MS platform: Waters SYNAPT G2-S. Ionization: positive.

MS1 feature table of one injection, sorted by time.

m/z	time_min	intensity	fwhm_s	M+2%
1108.074	5.85	6.0e3	9	-
1172.766	5.85	5.6e3	8	-
1042.402	5.85	4.7e3	12	-
1176.141	5.87	5.9e3	7	-
1108.370	5.88	6.7e3	9	-
1177.515	5.88	6.2e3	12	-
1038.339	5.88	5.9e3	6	-
1103.898	5.88	5.6e3	8	-
1178.705	5.88	5.3e3	9	-
1046.459	5.88	5.1e3	9	-
1181.269	5.90	6.5e3	9	-
1044.904	5.90	6.2e3	7	-
1109.307	5.90	6.0e3	8	-
990.907	5.90	5.5e3	8	-
1111.254	5.90	5.3e3	10	-
1175.513	5.90	5.3e3	8	-
1049.018	5.90	4.8e3	5	-
1044.291	5.90	4.8e3	9	-
1106.308	5.92	6.1e3	9	-
1168.324	5.92	6.0e3	9	-
1107.959	5.92	5.8e3	6	-
1106.427	5.92	5.8e3	7	-
1110.781	5.92	5.2e3	7	-
1046.516	5.95	6.5e3	11	-
985.430	6.17	2.0e3	6	-
985.695	6.19	3.0e3	11	-
1097.892	6.22	6.6e3	7	-
995.226	6.22	6.0e3	6	-
985.799	6.22	4.5e3	12	-
1036.682	6.22	3.1e3	6	-
1039.286	6.22	2.3e3	8	-
1170.003	6.23	5.3e3	7	-
984.907	6.23	2.3e3	10	-
1170.576	6.25	5.0e3	7	-
985.013	6.27	1.2e3	24	-
1112.137	6.30	1.7e3	7	-
1098.186	6.30	1.3e3	12	-
1170.198	6.32	3.2e3	14	-
1101.186	6.32	2.5e3	17	-
1036.954	6.32	1.8e3	12	-
1181.512	6.32	1.4e3	8	-
1181.847	6.34	6.2e3	7	-
1166.514	6.34	3.9e3	6	-
1101.659	6.34	3.7e3	22	-
1100.882	6.34	2.1e3	7	-
985.904	6.34	1.8e3	22	-
933.313	6.34	1.5e3	11	-
1097.430	6.34	1.3e3	11	-
1050.630	6.35	5.7e3	17	-
985.378	6.35	2.2e3	14	-
1101.832	6.35	2.0e3	10	-
1168.947	6.35	1.4e3	13	-
1101.072	6.35	1.3e3	8	-
1039.068	6.35	9.3e2	15	-
1039.785	6.37	1.4e3	11	-
237.149	6.39	3.9e3	5	-
1097.782	6.39	2.8e3	12	-
1166.021	6.39	2.5e3	10	-
1170.506	6.40	6.5e3	9	-
1181.829	6.40	6.4e3	8	-
1170.648	6.40	4.4e3	9	-
1181.760	6.42	6.6e3	7	-
1169.076	6.42	6.2e3	5	-
1182.017	6.42	5.6e3	12	-
1181.955	6.42	4.5e3	6	-
1112.368	6.42	2.3e3	18	-
995.279	6.42	1.1e3	15	-
1100.950	6.42	8.1e2	18	-
1100.539	6.44	2.7e3	17	-
1036.674	6.44	2.6e3	14	-
982.432	6.44	1.9e3	19	-
1036.507	6.46	6.4e3	6	-
1039.616	6.46	5.8e3	8	-
1039.451	6.46	5.0e3	5	-
1050.408	6.46	3.6e3	4	-
933.207	6.46	1.4e3	15	-
933.458	6.46	1.2e3	14	-
984.740	6.48	2.6e3	10	-
1169.383	6.48	2.6e3	8	-
1100.716	6.48	2.4e3	21	-
1097.538	6.48	2.3e3	15	-
984.796	6.48	2.2e3	16	-
982.222	6.48	2.1e3	25	-
1169.257	6.48	1.7e3	33	-
1170.764	6.48	1.7e3	13	-
1098.125	6.48	1.2e3	5	-
936.366	6.48	1.2e3	7	-
936.310	6.48	1.1e3	8	-
935.555	6.48	1.1e3	12	-
982.274	6.50	5.1e3	8	-
982.385	6.50	4.6e3	6	-
1166.203	6.50	2.6e3	18	-
1037.009	6.50	1.8e3	9	-
1169.944	6.50	1.7e3	8	-
1112.605	6.50	1.5e3	19	-
1168.512	6.50	1.2e3	7	-
1097.773	6.52	6.1e3	9	-
1100.906	6.52	5.9e3	10	-
1100.421	6.52	5.3e3	4	-
1101.966	6.52	5.2e3	3	-
1036.960	6.52	2.0e3	13	-
1168.888	6.52	1.1e3	11	-
1170.205	6.54	3.0e3	13	-
462.266	6.54	1.1e3	5	-
1097.414	6.54	8.9e2	13	-
1166.640	6.55	1.5e3	16	-
1100.832	6.55	1.3e3	5	-
1166.061	6.55	1.2e3	7	-
1040.016	6.55	9.8e2	12	-
1039.789	6.57	1.9e3	7	-
982.165	6.57	1.8e3	7	-
1181.707	6.59	2.3e3	19	-
1170.585	6.59	2.1e3	8	-
1036.619	6.59	1.9e3	8	-
1166.519	6.59	1.7e3	6	-
1169.698	6.59	1.6e3	11	-
1181.576	6.59	1.5e3	23	-
984.531	6.59	1.2e3	19	-
1097.820	6.59	1.2e3	4	-
985.595	6.60	1.5e3	5	-
1169.462	6.60	1.2e3	11	-
1101.128	6.60	8.9e2	6	-
1101.950	6.62	1.3e3	20	-
1040.786	6.62	1.2e3	9	-
1170.821	6.62	9.7e2	16	-
1101.065	6.62	9.5e2	8	-
1039.174	6.62	8.0e2	9	-
985.434	6.64	1.9e3	11	-
1166.078	6.64	1.7e3	6	-
1169.627	6.64	1.2e3	15	-
1169.074	6.66	1.8e3	15	-
1169.329	6.66	1.6e3	5	-
1039.453	6.66	1.5e3	26	-
935.508	6.66	9.7e2	9	-
1050.793	6.66	8.6e2	4	-
1100.774	6.67	5.0e3	3	-
1040.345	6.67	3.1e3	4	-
1050.682	6.67	1.6e3	11	-
1181.641	6.69	6.7e3	7	-
1166.017	6.69	1.6e3	14	-
936.407	6.69	9.7e2	12	-
1112.256	6.71	2.6e3	9	-
1165.950	6.71	9.9e2	19	-
1100.119	6.71	7.6e2	7	-
1181.841	6.72	1.5e3	8	-
1169.949	6.72	1.4e3	9	-
985.487	6.72	1.4e3	24	-
1050.578	6.72	1.2e3	13	-
982.326	6.75	1.7e3	19	-
1100.309	6.75	1.5e3	13	-
1100.782	6.75	1.3e3	13	-
250.177	6.75	1.2e3	5	-
984.698	6.75	1.2e3	20	-
1170.264	6.77	5.5e3	6	-
1166.386	6.77	5.2e3	5	-
1181.766	6.77	5.0e3	6	-
982.376	6.77	1.5e3	10	-
1173.371	6.77	1.3e3	9	-
1169.649	6.77	1.1e3	12	-
1036.560	6.79	1.3e3	14	-
1112.319	6.79	9.5e2	10	-
237.148	6.79	8.0e2	12	-
1039.282	6.80	1.3e3	10	-
1182.090	6.80	8.9e2	9	-
1100.953	6.80	7.2e2	7	-
1181.829	6.82	2.0e3	5	-
1040.353	6.82	1.7e3	8	-
1166.070	6.82	1.5e3	14	-
1170.582	6.82	1.4e3	9	-
1112.192	6.82	7.8e2	11	-
1182.064	6.84	1.8e3	7	-
1169.893	6.84	1.3e3	6	-
1036.845	6.84	1.3e3	8	-
1100.245	6.84	1.3e3	11	-
1050.624	6.84	1.2e3	13	-
1040.733	6.86	1.6e3	14	-
1181.892	6.89	1.2e3	10	-
985.539	6.89	1.1e3	8	-
985.429	6.89	6.7e2	9	-
1039.521	6.91	1.5e3	9	-
984.958	6.91	1.4e3	5	-
1097.717	6.91	1.4e3	9	-
985.748	6.91	1.1e3	8	-
1170.766	6.91	8.8e2	7	-
1168.579	6.91	8.3e2	7	-
1101.124	6.91	8.1e2	12	-
984.790	6.91	6.6e2	9	-
1112.135	6.92	1.4e3	18	-
1169.502	6.94	1.1e3	7	-
1100.132	6.94	6.1e2	14	-
1169.635	6.96	1.5e3	6	-
1166.328	6.96	1.1e3	10	-
1097.887	6.96	1.1e3	18	-
1112.443	6.96	7.1e2	11	-
985.847	6.96	7.1e2	9	-
1050.463	6.96	6.2e2	13	-
1166.654	6.96	4.1e2	8	-
332.152	6.99	1.4e3	6	-
1040.010	6.99	8.3e2	14	-
1169.956	6.99	7.3e2	6	-
